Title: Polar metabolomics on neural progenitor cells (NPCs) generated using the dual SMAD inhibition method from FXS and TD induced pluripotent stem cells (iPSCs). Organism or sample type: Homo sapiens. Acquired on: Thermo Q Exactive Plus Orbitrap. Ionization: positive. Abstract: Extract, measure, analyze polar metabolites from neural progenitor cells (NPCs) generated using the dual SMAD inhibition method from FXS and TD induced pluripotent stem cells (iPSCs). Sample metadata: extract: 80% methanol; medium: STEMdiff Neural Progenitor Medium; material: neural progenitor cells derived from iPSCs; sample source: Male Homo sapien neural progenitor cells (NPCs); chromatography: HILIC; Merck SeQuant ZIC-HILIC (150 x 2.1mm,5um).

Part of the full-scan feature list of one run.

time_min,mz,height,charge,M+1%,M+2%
2.37,87.100,1.0e6,-,-,-
2.37,215.154,9.2e5,-,-,-
2.40,344.227,5.7e5,-,-,-
2.42,300.201,6.8e5,-,-,-
2.44,299.149,1.8e7,1,16,2
2.44,135.080,1.1e7,1,10,-
2.44,165.076,7.8e6,1,6,-
2.44,321.131,6.3e6,1,17,-
2.44,344.206,5.2e6,1,19,-
2.44,107.086,2.7e6,-,-,-
2.44,316.175,2.0e6,1,16,-
2.44,129.055,1.6e6,-,-,-
2.44,239.149,1.5e6,-,-,-
2.44,119.086,1.4e6,-,-,-
2.44,147.065,1.3e6,-,-,-
2.44,337.104,1.3e6,1,19,-
2.44,608.248,1.2e6,1,28,-
2.44,91.055,8.9e5,-,-,-
2.44,325.145,6.1e5,-,-,-
2.44,111.044,6.0e5,-,-,-
2.44,275.142,5.7e5,-,-,-
2.49,195.123,1.1e6,-,-,-
2.56,114.092,2.4e6,1,6,-
2.63,181.026,2.2e6,1,5,-
2.63,198.052,7.0e5,-,-,-
2.75,360.362,6.2e6,1,30,4
2.75,87.100,6.2e5,-,-,-
2.80,332.331,3.4e7,1,24,3
2.80,363.329,7.8e5,1,14,-
2.90,362.326,3.8e6,-,-,-
2.94,298.097,8.1e5,1,13,-
3.04,192.069,7.8e5,1,9,-
3.04,79.022,7.2e5,-,-,-
3.06,144.065,6.1e5,-,-,-
3.09,104.107,1.9e6,1,5,-
3.11,304.300,1.5e7,1,21,3
3.16,79.022,1.5e6,-,-,-
3.18,123.055,9.8e6,1,7,-
3.25,146.980,1.3e6,-,-,-
3.28,144.982,2.7e6,-,-,-
3.33,178.123,1.9e6,1,12,-
3.33,148.043,1.1e6,1,7,5
3.33,170.117,9.3e5,-,-,-
3.42,176.038,1.5e6,1,7,-
3.45,246.170,1.1e6,-,-,-
3.47,178.123,1.7e6,-,-,-
3.59,252.109,5.7e5,1,10,-
3.64,306.264,1.9e6,1,18,-
3.66,320.294,2.0e6,1,24,3
3.71,170.081,1.9e7,1,9,1
3.71,271.074,3.0e6,-,-,-
3.71,152.071,1.9e6,1,9,-
3.78,128.954,5.7e5,-,-,-
3.83,168.065,1.3e6,1,12,-
3.83,150.055,9.7e5,1,8,-
3.85,158.096,1.7e6,-,-,-
3.85,111.092,1.1e6,1,8,-
3.85,101.108,8.2e5,-,-,-
3.85,124.087,6.5e5,-,-,-
3.88,73.077,2.5e6,-,-,-
3.92,232.154,9.1e6,1,12,-
3.92,379.237,6.0e5,1,28,-
4.02,74.097,4.3e6,-,-,-
4.02,72.081,1.2e6,-,-,-
4.16,266.079,5.8e5,1,13,-
4.21,325.179,5.9e5,-,-,-
4.23,465.206,2.0e6,-,-,-
4.23,686.314,1.9e6,1,30,13
4.23,140.038,1.3e6,-,-,-
4.23,310.215,8.4e5,1,21,-
4.26,222.116,9.9e7,1,10,5
4.26,244.097,6.6e6,1,11,5
4.26,443.224,6.2e6,1,21,7
4.26,267.173,4.6e6,1,14,5
4.26,907.422,1.1e6,1,40,25
4.28,260.071,2.2e6,-,-,-
4.28,92.037,7.8e5,1,8,-
4.30,134.027,9.5e5,-,-,-
4.35,74.097,3.4e6,-,-,-
4.37,137.046,6.9e5,-,-,-
4.42,136.062,2.3e6,1,7,-
4.42,126.066,1.2e6,-,-,-
4.42,134.118,8.7e5,-,-,-
4.45,220.118,1.0e8,1,10,-
4.45,242.100,9.4e6,1,9,-
4.45,202.107,2.4e6,1,11,-
4.45,246.114,9.3e5,1,12,-
4.45,258.074,6.4e5,1,13,-
4.45,324.091,6.1e5,-,-,-
4.47,184.097,9.3e5,-,-,-
4.54,104.107,1.1e6,1,5,-
4.56,137.046,1.2e7,1,5,-
4.56,74.097,3.4e6,-,-,-
4.56,275.075,1.8e6,1,11,-
4.56,291.049,6.1e5,1,13,-
4.61,114.066,5.4e6,1,5,-
4.63,90.055,8.3e5,-,-,-
4.66,72.081,1.1e6,-,-,-
4.66,132.066,8.1e5,-,-,-
4.71,218.139,3.1e6,1,11,-
4.73,121.084,1.4e6,-,-,-
4.75,86.097,1.8e6,-,-,-
4.80,234.077,1.2e6,1,8,-
4.80,118.065,6.5e5,1,13,-
4.82,166.086,4.6e7,1,10,-
4.82,120.081,2.6e7,1,8,-
4.82,103.055,1.8e6,1,8,-
4.82,146.117,1.1e6,1,7,-
4.82,210.050,1.0e6,1,11,-
4.90,88.076,3.6e6,-,-,-
4.99,100.112,7.8e5,-,-,-
5.02,88.076,7.9e6,1,5,-
5.02,86.097,4.6e6,-,-,-
5.02,73.077,2.6e6,1,4,-
5.06,112.051,2.9e7,1,5,2
5.06,455.188,3.5e6,1,23,4
5.06,250.080,1.1e6,1,10,-
5.09,128.954,5.9e5,-,-,-
5.11,228.098,2.7e6,1,11,2
5.21,86.097,9.1e6,-,-,-
5.28,132.102,3.5e7,1,7,-
5.28,72.081,1.8e6,-,-,-
5.28,104.071,1.2e6,-,-,-
5.32,86.097,1.2e7,1,6,-
5.35,283.070,8.5e5,-,-,-
5.37,74.097,6.6e6,1,5,-
5.37,73.077,4.5e6,-,-,-
5.37,152.057,3.7e6,1,7,-
5.37,97.076,3.0e6,-,-,-
5.37,144.982,2.5e6,-,-,-
5.37,111.092,1.6e6,-,-,-
5.37,98.072,1.3e6,-,-,-
5.37,112.087,1.2e6,-,-,-
5.37,124.087,1.1e6,-,-,-
5.37,146.980,1.1e6,-,-,-
5.37,83.061,1.0e6,-,-,-
5.37,240.180,9.8e5,-,-,-
5.37,100.112,9.5e5,-,-,-
5.37,110.072,9.3e5,-,-,-
5.37,213.098,8.6e5,-,-,-
5.37,268.104,8.1e5,-,-,-
5.37,95.061,7.9e5,-,-,-
5.37,90.092,6.5e5,-,-,-
5.37,85.077,6.2e5,-,-,-
5.37,113.108,6.2e5,-,-,-
5.37,140.082,5.8e5,-,-,-
5.37,113.071,5.8e5,-,-,-
5.39,327.206,2.4e6,1,18,-
5.39,87.045,1.4e6,-,-,-
5.42,219.097,5.0e6,1,10,-
5.42,162.076,2.2e6,-,-,-
5.42,515.161,1.2e6,-,-,-
5.44,198.087,5.2e6,1,11,-
5.44,130.050,1.3e6,-,-,-
5.44,84.045,6.0e5,-,-,-
5.47,975.382,1.6e6,-,-,-
5.49,239.075,9.6e5,-,-,-
5.51,204.123,3.1e7,1,9,1
5.51,481.195,8.9e5,-,-,-
5.54,86.097,7.2e6,-,-,-
5.54,99.091,1.4e6,-,-,-
5.54,92.037,1.2e6,-,-,-
5.54,312.195,1.1e6,-,-,-
5.56,239.106,1.5e9,1,8,4
5.56,240.104,8.5e6,-,-,-
5.56,370.200,5.1e6,1,16,-
5.56,953.401,3.2e6,1,37,24
5.56,152.037,9.3e5,-,-,-
5.56,242.098,6.0e5,-,-,-
5.58,477.204,3.9e8,1,19,8
5.58,132.102,1.3e7,-,-,-
5.58,715.303,1.3e7,1,35,17
5.58,240.913,1.5e6,-,-,-
5.58,119.300,7.8e5,-,-,-
5.61,239.118,1.0e7,-,-,-
5.61,239.086,2.2e6,-,-,-
5.61,131.118,1.7e6,-,-,-
5.61,174.149,1.7e6,-,-,-
5.61,237.320,1.6e6,-,-,-
5.61,240.911,1.5e6,-,-,-
5.61,953.902,6.7e5,2,179,-
5.63,118.086,2.2e6,-,-,-
5.63,99.091,1.3e6,-,-,-
5.63,285.167,1.2e6,-,-,-
5.65,239.122,4.2e6,-,-,-
5.65,239.082,1.6e6,-,-,-
5.65,239.133,1.5e6,-,-,-
5.65,477.233,1.1e6,-,-,-
5.65,477.250,8.7e5,-,-,-
5.68,239.116,5.7e6,-,-,-
5.68,88.076,2.1e6,-,-,-
5.68,297.158,6.4e5,-,-,-
5.70,450.193,1.6e6,-,-,-
5.70,239.147,1.4e6,-,-,-
5.72,284.163,9.8e6,-,-,-
5.75,132.102,8.4e6,-,-,-
5.75,976.386,9.1e5,-,-,-
5.77,737.285,5.5e6,1,31,17
5.77,388.157,2.4e6,-,-,-
5.77,88.076,2.0e6,-,-,-
5.79,150.058,1.1e7,1,5,-
5.79,133.032,3.5e6,1,6,7
5.79,107.061,8.8e5,-,-,-
5.79,104.107,6.4e5,-,-,-
5.79,248.149,5.9e5,-,-,-
5.82,499.187,9.4e6,1,17,8
5.82,205.097,1.9e6,-,-,-
5.82,188.071,1.9e6,1,10,-
5.82,443.196,1.0e6,1,23,-
5.82,104.053,9.5e5,-,-,-
5.82,342.169,7.9e5,1,17,-
5.84,327.206,2.7e6,-,-,-
5.84,88.076,2.4e6,-,-,-
5.84,189.087,9.0e5,-,-,-
5.86,86.097,2.9e6,-,-,-
5.89,148.060,6.2e5,-,-,-
5.91,261.088,1.3e7,1,9,5
5.91,277.062,4.4e6,1,9,8
5.94,302.114,6.4e5,1,12,-
5.96,283.070,9.3e5,1,10,-
5.98,482.191,1.5e6,1,19,-
6.03,112.051,7.7e6,1,4,-
6.03,244.092,3.9e6,1,10,-
6.03,266.074,1.7e6,1,9,-
6.03,487.178,1.2e6,1,20,-
6.13,74.097,4.1e6,-,-,-
6.22,72.081,2.0e6,-,-,-
6.22,128.954,6.0e5,-,-,-
6.25,131.118,1.3e6,-,-,-
6.25,282.119,9.6e5,1,13,-
6.27,92.037,6.3e5,-,-,-
6.32,88.076,2.4e6,-,-,-
6.32,127.050,1.7e6,1,6,-
6.34,104.071,1.3e6,-,-,-
6.36,189.123,3.0e6,1,9,-
6.39,100.112,8.4e5,-,-,-
6.41,118.086,2.7e7,1,6,-
6.41,72.081,1.1e7,1,5,-
6.41,88.076,2.6e6,-,-,-
6.44,113.108,8.5e5,-,-,-
6.46,111.092,7.5e5,-,-,-
6.46,144.982,5.9e5,-,-,-
6.48,72.081,1.0e7,-,-,-
6.48,73.077,1.5e6,-,-,-
6.51,306.080,2.2e6,1,12,-
6.51,284.099,2.0e6,1,10,-
6.51,152.057,1.8e6,1,7,-
6.51,322.054,7.6e5,1,17,-
6.58,70.066,5.0e6,-,-,-
6.58,116.059,1.1e6,-,-,-
6.60,74.097,3.5e6,-,-,-
6.60,97.076,7.7e5,-,-,-
6.60,116.112,6.6e5,-,-,-
6.63,354.169,1.7e6,1,19,-
6.63,157.097,1.6e6,1,6,-
6.65,116.071,6.3e8,1,0,-
6.65,117.074,3.6e7,1,2,1
6.65,70.066,6.2e6,-,-,-
6.65,72.081,2.1e6,-,-,-
6.65,71.069,1.9e6,-,-,-
6.65,160.034,1.5e6,-,-,-
6.65,116.680,7.2e5,-,-,-
6.65,115.466,7.2e5,-,-,-
6.65,368.166,6.1e5,1,26,-
6.67,115.465,6.7e5,-,-,-
6.67,116.682,6.1e5,-,-,-
6.70,116.075,4.8e6,1,4,61
6.70,116.078,1.3e6,1,15,65
6.70,116.064,6.1e5,-,-,-
6.74,88.076,2.4e6,-,-,-
6.74,116.084,1.5e6,-,-,-
6.74,234.077,1.3e6,-,-,-
6.77,226.045,1.0e6,-,-,-
6.77,250.051,8.6e5,-,-,-
6.79,182.081,1.5e7,1,10,-
6.79,136.076,3.4e6,1,9,-
6.79,123.044,1.1e6,1,8,-
6.79,147.044,6.6e5,-,-,-
6.81,165.055,3.0e6,1,11,-
6.84,100.112,8.6e5,-,-,-
6.86,144.982,8.2e5,-,-,-
6.96,131.118,9.7e5,-,-,-
6.98,118.123,7.4e5,1,8,-
7.00,122.081,5.4e6,1,4,-
7.00,72.081,2.5e6,-,-,-
7.00,113.108,1.0e6,-,-,-
7.00,128.954,8.3e5,-,-,-
7.03,87.045,1.1e7,1,4,-
7.03,88.076,2.6e6,-,-,-
7.03,100.112,8.8e5,-,-,-
7.05,162.112,5.6e7,1,7,1
7.05,123.040,1.1e6,1,5,18
7.10,146.118,1.3e8,1,8,-
7.10,88.076,2.7e6,-,-,-
7.10,86.097,1.3e6,-,-,-
7.12,173.092,1.3e6,1,11,6
7.15,198.089,2.5e6,1,7,-
7.15,89.108,7.3e5,-,-,-
7.17,87.045,1.0e7,-,-,-
7.17,385.128,7.0e5,1,17,-
7.24,166.053,9.2e5,1,5,-
7.24,164.067,6.2e5,-,-,-
7.26,147.022,1.8e6,1,4,6
7.29,74.097,3.6e6,-,-,-
7.31,269.039,6.5e5,-,-,-
7.34,247.057,2.2e6,1,6,-
7.34,344.091,8.4e5,1,13,-
7.36,98.072,7.0e5,-,-,-
7.38,205.068,2.9e6,1,6,-
7.38,214.091,9.0e5,1,9,-
7.38,255.101,7.3e5,-,-,-
7.41,212.095,1.9e7,-,-,-
7.46,304.086,1.1e6,-,-,-
7.46,287.060,7.5e5,-,-,-
7.46,107.061,6.4e5,-,-,-
7.48,183.086,9.7e5,-,-,-
7.48,267.137,5.9e5,1,13,-
7.60,713.066,1.1e6,1,8,84
7.60,711.069,9.3e5,1,10,-
7.60,338.050,8.4e5,-,-,-
7.60,401.158,6.6e5,1,18,-
7.60,340.047,6.5e5,-,-,-
7.62,247.140,1.7e6,1,9,-
7.62,160.060,1.3e6,1,6,-
7.62,132.066,1.3e6,1,7,-
7.62,96.045,1.2e6,1,6,-
7.62,142.050,6.8e5,-,-,-
7.65,178.071,3.4e7,1,7,1
7.65,302.071,1.8e6,-,-,-
7.65,274.092,1.8e6,1,12,-
7.65,114.055,1.5e6,1,5,-
7.65,308.091,9.5e5,1,10,-
7.65,252.108,7.4e5,1,10,-
7.67,310.113,2.1e6,1,12,-
7.67,239.139,9.5e5,1,11,-
7.67,292.102,9.2e5,1,10,-
7.67,380.112,8.4e5,1,16,-
7.69,213.098,1.5e6,-,-,-
7.74,72.081,2.6e6,1,5,-
7.74,121.069,1.5e6,-,-,-
7.74,89.108,7.4e5,-,-,-
7.74,332.095,6.7e5,1,13,-
7.76,234.077,1.5e6,-,-,-
7.76,113.108,1.5e6,1,7,-
7.76,90.055,1.2e6,-,-,-
7.76,162.076,1.1e6,1,7,-
7.76,144.065,6.7e5,-,-,-
7.79,74.061,6.8e6,1,4,-
7.79,87.044,1.6e6,-,-,-
7.81,120.066,3.9e7,1,5,-
7.81,102.055,7.1e6,1,5,-
7.81,164.029,1.5e6,-,-,-
7.81,217.061,1.3e6,-,-,-
7.81,195.080,1.1e6,-,-,-
7.84,74.097,3.8e6,-,-,-
7.84,251.123,8.6e5,-,-,-
7.84,335.094,8.1e5,-,-,-
7.86,132.066,2.1e6,-,-,-
7.88,90.055,3.1e7,-,-,-
7.88,132.071,4.9e6,-,-,-
7.88,132.069,1.8e6,-,-,-
7.88,132.817,8.4e5,-,-,-
7.88,132.058,8.3e5,-,-,-
7.91,263.146,2.4e6,-,-,-
7.91,284.106,8.6e5,-,-,-
7.91,336.087,8.1e5,-,-,-
7.93,132.077,8.1e8,1,0,-
7.93,133.080,3.5e7,1,1,-
7.93,133.074,8.9e6,1,4,-
7.93,280.092,5.2e6,1,11,-
7.93,114.066,3.9e6,-,-,-
7.93,131.341,6.7e5,-,-,-
7.95,104.107,1.6e6,-,-,-
7.95,131.343,9.3e5,-,-,-
7.95,296.066,7.8e5,-,-,-
7.98,258.110,1.0e8,1,8,1
7.98,90.055,4.8e7,1,3,1
7.98,83.061,3.4e6,-,-,-
7.98,362.083,1.0e6,1,18,-
7.98,106.087,9.4e5,-,-,-
8.00,129.066,3.9e7,1,6,-
8.00,114.066,2.4e6,-,-,-
8.02,178.071,1.3e7,1,7,1
8.02,405.209,8.7e5,-,-,-
8.05,84.045,8.9e6,-,-,-
8.05,348.070,3.8e6,1,12,-
8.05,331.111,1.0e6,-,-,-
8.05,370.052,5.9e5,-,-,-
8.07,309.129,2.6e6,1,10,-
8.07,101.071,1.8e6,-,-,-
8.09,84.045,2.8e7,-,-,-
8.12,170.058,1.7e6,-,-,-
8.12,115.123,8.4e5,-,-,-
8.14,148.080,2.2e7,-,-,-
8.14,542.068,6.2e5,-,-,-
8.17,84.045,8.2e7,1,5,-
8.17,332.561,3.7e6,2,33,-
8.17,130.045,3.5e6,-,-,-
8.17,92.017,1.4e6,-,-,-
8.17,147.061,9.9e5,-,-,-
